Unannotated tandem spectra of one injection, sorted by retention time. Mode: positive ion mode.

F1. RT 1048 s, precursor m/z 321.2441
strong (>30%): 156.0885 233.1078 265.1428 303.1983
medium (5-30%): 100.0905 115.0941 235.1310 247.2220 261.2099 279.2019 285.2320 289.2839 293.2696 304.1500
weak (<5%): 137.1729 149.1313 165.1283 177.0617 185.1028 195.2051 209.1368 223.1983 237.2025 241.2829 251.1309 258.2231 276.2036 313.0121

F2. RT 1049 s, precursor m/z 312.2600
strong (>30%): 183.0362
medium (5-30%): 240.1902 277.2919 294.1999 295.2145
weak (<5%): 239.2319 280.2589

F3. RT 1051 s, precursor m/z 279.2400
strong (>30%): 243.1613 261.1413
medium (5-30%): 95.0648 123.0916 127.0659 133.0540 135.0461 137.0833 147.0966 149.0129 151.0536 153.1507 165.1704 167.1470 169.1315 177.1247 179.1133 181.1528 195.1815 205.0241 209.1245 219.2476 223.0951 233.1992 237.1227 262.1825
weak (<5%): 163.1176 191.0790

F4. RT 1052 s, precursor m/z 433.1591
strong (>30%): 147.1184 245.0000 433.1587
medium (5-30%): 161.1342 163.0173 215.1453 223.0543 279.1172 321.0320 377.0955
weak (<5%): 91.0553 98.9853 133.1026 151.0169 159.0224 159.0820 181.0279 189.1656 226.9894 241.0650

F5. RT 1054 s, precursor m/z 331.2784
strong (>30%): 331.2747
medium (5-30%): 254.9715 275.1790 295.3144 313.1895 314.2309 315.3046
weak (<5%): 95.1265 149.1761 175.0866 191.1724 201.0251 205.1779 219.2166 223.1248 233.2265 247.1494 248.3115 253.0707 254.1191 257.2149 259.2033 271.3034 273.2951 287.2383 299.3034 300.0763 303.2845

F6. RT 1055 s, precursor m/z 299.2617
strong (>30%): 281.2353 282.2544
medium (5-30%): 264.2227
weak (<5%): 199.0496 246.2737 253.2968 263.2660 283.1706

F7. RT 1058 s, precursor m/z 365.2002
strong (>30%): 347.3460
medium (5-30%): 249.1842 253.2747 277.2408 281.1611 291.1803 293.2764 295.2334 301.2616 303.2753 305.2792 307.2386 309.0880 319.2613 320.2064 321.2972 329.3040 333.2035 337.2346 348.3262
weak (<5%): 161.1447 195.2467 217.1083 261.1844 263.2259 267.2062 289.2033 308.2800

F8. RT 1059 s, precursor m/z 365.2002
strong (>30%): 347.2945
medium (5-30%): 175.1552 195.2371 253.2573 267.2444 277.2378 291.1814 293.2550 305.1922 307.2552 309.2387 319.2223 329.3475 333.2697 337.2912 346.2719 348.2946
weak (<5%): 187.1844 189.1848 209.2079 211.1600 249.1300 263.2211 269.2992 301.2283 308.3109 321.2653 323.3268

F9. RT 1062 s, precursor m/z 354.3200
strong (>30%): 103.0941 267.0421 280.1951 336.2796 337.3437
medium (5-30%): 138.0172 175.2133 184.1610 238.9873 270.2515 296.2697 298.1554 308.2416 309.2241 318.2375 322.3133
weak (<5%): 109.0505 147.1072 207.1509 215.0775 228.1942 252.2349 281.2902 285.0462 295.2392 310.0439 324.9870 345.2139

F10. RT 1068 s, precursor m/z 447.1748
strong (>30%): 335.0877 391.1112 417.1295 447.1795
medium (5-30%): 146.9914 177.0627 215.0740 222.9589 241.1236 258.9631 271.2784 279.0653 361.0832
weak (<5%): 159.0721 185.1175 305.0128 331.1083 387.1845 391.9786 418.1095 429.3277

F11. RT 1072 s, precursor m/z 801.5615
strong (>30%): 219.1187
medium (5-30%): 728.3311 783.5956 784.5677
weak (<5%): 203.1945 525.1576 559.7666 672.5435 701.5591 766.4894

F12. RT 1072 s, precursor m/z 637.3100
strong (>30%): 525.1854 581.2491
medium (5-30%): 337.0268 393.0905 637.3116
weak (<5%): 147.1185 369.1873 469.1225

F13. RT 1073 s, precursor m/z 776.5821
strong (>30%): 115.0766 117.0922 175.1348
medium (5-30%): 97.0658 99.0814 101.0606 111.0813 155.1083 157.1244 233.1772
weak (<5%): 101.0972 129.0912 159.0186 173.0003 173.1179 180.9980 184.0764 227.2021 271.7711 442.1949 544.8767 589.7578 609.0385 658.0406 658.9875 691.2365 713.8055 767.8010

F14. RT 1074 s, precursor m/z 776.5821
strong (>30%): 175.1810 231.1335 233.1786 289.1870 291.2084 347.2448 349.2844 405.3643 695.6208 712.6664
medium (5-30%): 173.0610 217.2009 271.2212 407.3036 463.2987 465.2034 501.3613 519.6990 521.4641 523.4536 561.4713 581.3793 639.5748 694.6954 727.7628 744.5364 758.4814 759.5298

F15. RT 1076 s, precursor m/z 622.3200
strong (>30%): 622.3201
medium (5-30%): 433.1586 434.1616
weak (<5%): 147.1184 189.1656 190.1697 223.0533 239.0493 245.0000 295.1128 296.1171 321.0326 351.1734 377.0951 378.0976 509.1892 510.1927 565.2495

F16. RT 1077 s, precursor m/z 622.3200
strong (>30%): 433.1613 510.2380 566.2704
medium (5-30%): 241.2580 242.2535 271.2026 272.1804 335.1730 336.1708 377.0663 434.1585 509.2391 565.2981
weak (<5%): 215.0893 216.1496 279.0693 280.0565 453.1898 454.1944 566.8799

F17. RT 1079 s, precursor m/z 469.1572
strong (>30%): 439.1619 451.3614 452.3745
medium (5-30%): 375.2377 383.1199 397.2877 401.0834 413.0423 423.2645
weak (<5%): 199.0506 235.1748 405.4004 433.3950 440.0387 441.3713 450.4173

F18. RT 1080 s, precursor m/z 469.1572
strong (>30%): 439.1463 451.3762 452.3540
medium (5-30%): 235.1253 375.1932 383.1288 397.2792 413.1996 423.3877
weak (<5%): 199.1845 401.1708 424.3368 433.3640 437.2705 441.2854 450.5038

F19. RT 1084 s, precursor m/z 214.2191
strong (>30%): 158.0507 196.1382 197.1181
medium (5-30%): 127.1541 129.0620 130.0566 131.1627 141.0972 157.0463 158.9243 170.1888 172.1902 172.9668 178.2202 179.1934 182.1149
weak (<5%): 83.0300 85.1156 100.1056 123.0848 139.1642 150.1370 151.1055 153.9261 163.0606 164.2023 164.9974 171.0629

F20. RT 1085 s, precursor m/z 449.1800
strong (>30%): 176.9939 362.0740 392.1062 393.1136 418.1683
medium (5-30%): 146.9503 177.9627 178.9697 215.0477 216.0928 223.0118 224.0210 242.0560 243.0535 258.9903 279.0930 280.0557 335.0897 336.0613 337.0516 361.0628 363.1149 388.2406 391.1080 417.2053 419.1419 431.3044
weak (<5%): 240.9333

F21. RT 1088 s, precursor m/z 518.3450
strong (>30%): 417.2235 473.2862
medium (5-30%): 361.1600 375.1752 431.2376 445.2184
weak (<5%): 104.1080 107.0508 184.0750 389.1561 488.2213

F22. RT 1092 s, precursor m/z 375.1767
strong (>30%): 263.0506 319.1139 375.1771
medium (5-30%): 264.0539 320.1175

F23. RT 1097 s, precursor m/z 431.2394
strong (>30%): 319.1126 375.1760
medium (5-30%): 263.0495

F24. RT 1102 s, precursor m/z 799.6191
strong (>30%): 313.3369 488.5382
medium (5-30%): 185.1511 260.2719 312.3172 487.3331 652.4149 764.4686 771.8486 781.9979
weak (<5%): 184.0237 295.1790 432.3954 610.6454 683.5007

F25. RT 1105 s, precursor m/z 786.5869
strong (>30%): 282.2820 375.1766 431.2393
medium (5-30%): 227.2028 247.2444 265.2556 487.3033
weak (<5%): 172.1731 177.0698 184.0749 263.0464 319.0979 355.1306 376.1624 421.2687 554.8900 690.2262 710.4032

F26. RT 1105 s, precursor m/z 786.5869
strong (>30%): 282.2652 300.2379
medium (5-30%): 247.2597 265.2513 487.3309 768.5177 769.5588
weak (<5%): 283.0088 301.2361

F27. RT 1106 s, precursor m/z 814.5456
strong (>30%): 325.3246 328.3814 432.3100 487.3835 488.5487 490.4744 768.4031
medium (5-30%): 184.0781 291.2630 292.2718 294.2735 326.2465 327.3802 375.2183 377.1295 433.3374 434.3819 489.4983 569.5015 585.6539 629.6693 661.7279 696.4283 716.8625 757.4244 763.5862 778.6760 797.7167

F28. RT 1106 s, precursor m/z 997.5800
strong (>30%): 509.2903 510.2579 511.2693

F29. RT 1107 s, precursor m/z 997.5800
strong (>30%): 509.2587 510.2716 511.2314

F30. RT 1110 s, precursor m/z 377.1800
strong (>30%): 264.0529 265.0550 320.1161 321.1184 377.1820
medium (5-30%): 263.0490
weak (<5%): 319.1145

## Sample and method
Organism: Mus musculus
Instrument: LTQ Orbitrap Velos
Preparation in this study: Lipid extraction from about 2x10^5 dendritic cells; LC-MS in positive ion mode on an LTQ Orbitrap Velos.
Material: dendritic cells
Time: 4 h
Treatment: West Nile virus wild type (WNV-NY)
Method: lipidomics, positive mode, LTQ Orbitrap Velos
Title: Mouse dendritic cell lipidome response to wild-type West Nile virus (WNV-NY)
